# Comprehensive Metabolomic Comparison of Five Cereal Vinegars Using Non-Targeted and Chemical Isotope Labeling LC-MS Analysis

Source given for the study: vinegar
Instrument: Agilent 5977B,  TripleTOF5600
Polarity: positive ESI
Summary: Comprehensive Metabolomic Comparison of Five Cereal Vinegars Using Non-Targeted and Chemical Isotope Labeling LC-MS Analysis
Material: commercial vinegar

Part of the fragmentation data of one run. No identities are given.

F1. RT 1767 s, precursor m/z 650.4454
633.428  9999
277.210  4563
467.322  1915
221.143  1770
227.127  1503
283.162  1490
149.083  1335
131.065  887
221.136  700
75.045  671
101.059  612
121.065  609
71.087  607
147.102  604
633.388  279

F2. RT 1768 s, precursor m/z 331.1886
98.984  9999
313.041  3528
139.057  3414
80.974  2361
313.017  1616
100.991  1551
295.027  1325
156.888  1289
140.913  916
195.043  718
211.032  374

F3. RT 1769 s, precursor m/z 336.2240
336.223  9999
72.082  1311
230.892  1173
56.967  874
149.019  707
86.097  358

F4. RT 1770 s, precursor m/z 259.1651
171.857  9999
189.865  8355
139.863  6690
140.918  5278
158.919  4585
144.868  3406
217.862  3281
111.042  3193
132.975  2796
76.936  2482
55.935  2305
199.860  2285
84.960  2049
91.055  1928
241.101  1883
127.864  1828
126.947  1822
55.057  1799
143.855  1454
143.038  1450
143.062  1450
241.085  1255

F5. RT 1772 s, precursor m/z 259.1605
140.916  9999
144.862  9011
189.865  6451
56.943  6357
139.864  5535
171.855  5521
183.101  5066
55.935  3852
171.847  3681
132.973  3239
126.945  3165
59.052  2878
129.055  2127
84.958  1726
55.938  1400
199.857  1323
181.085  1260
143.858  1123
101.064  941
72.938  799
56.967  706

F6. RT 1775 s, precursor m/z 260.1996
204.138  9999
188.106  4914
189.113  2247
172.856  800
174.092  625
200.862  399
147.067  342
242.127  298
214.111  297
180.077  272
72.939  269
130.071  257
200.929  240
146.095  232

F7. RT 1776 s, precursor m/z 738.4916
721.470  9999
321.240  1442
721.443  1296
221.131  1282
721.507  1266
720.528  1233
719.191  1233
147.104  1087
131.072  921
738.496  624
149.073  561
427.301  238

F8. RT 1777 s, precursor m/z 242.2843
172.862  9999
200.871  5927
72.940  5683
97.967  5268
141.958  4758
113.965  2435
218.866  2251
142.165  1814
84.961  1753
213.889  1669
56.945  1434
214.043  1113
74.942  987
96.957  749
79.056  676
56.969  574
190.879  525
178.069  507
140.953  451
55.934  427
81.038  342

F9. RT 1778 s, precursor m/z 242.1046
172.862  9999
55.940  4687
72.937  4267
97.969  4062
200.855  3283
141.955  3274
56.944  2837
213.880  2009
91.052  1638
140.958  1631
84.966  1582
200.866  1460
100.925  1035
218.876  1016
71.931  873
98.980  529
57.076  519
83.084  313

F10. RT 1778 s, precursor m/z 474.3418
365.273  9999
351.134  8158
147.101  3855
351.116  3847
293.203  2966
73.066  1850
219.179  1831
163.118  980
135.111  575
105.069  254

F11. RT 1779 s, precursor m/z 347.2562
347.257  9999
69.052  1434
127.003  486

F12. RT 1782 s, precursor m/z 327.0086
98.983  9999
152.059  9252
228.093  4096
77.040  3967
251.047  3581
233.030  2300
168.051  1953
153.068  1864
168.046  1562
215.023  1546
255.057  1444
80.978  1356
215.030  1326
215.010  884
184.862  819
62.966  717
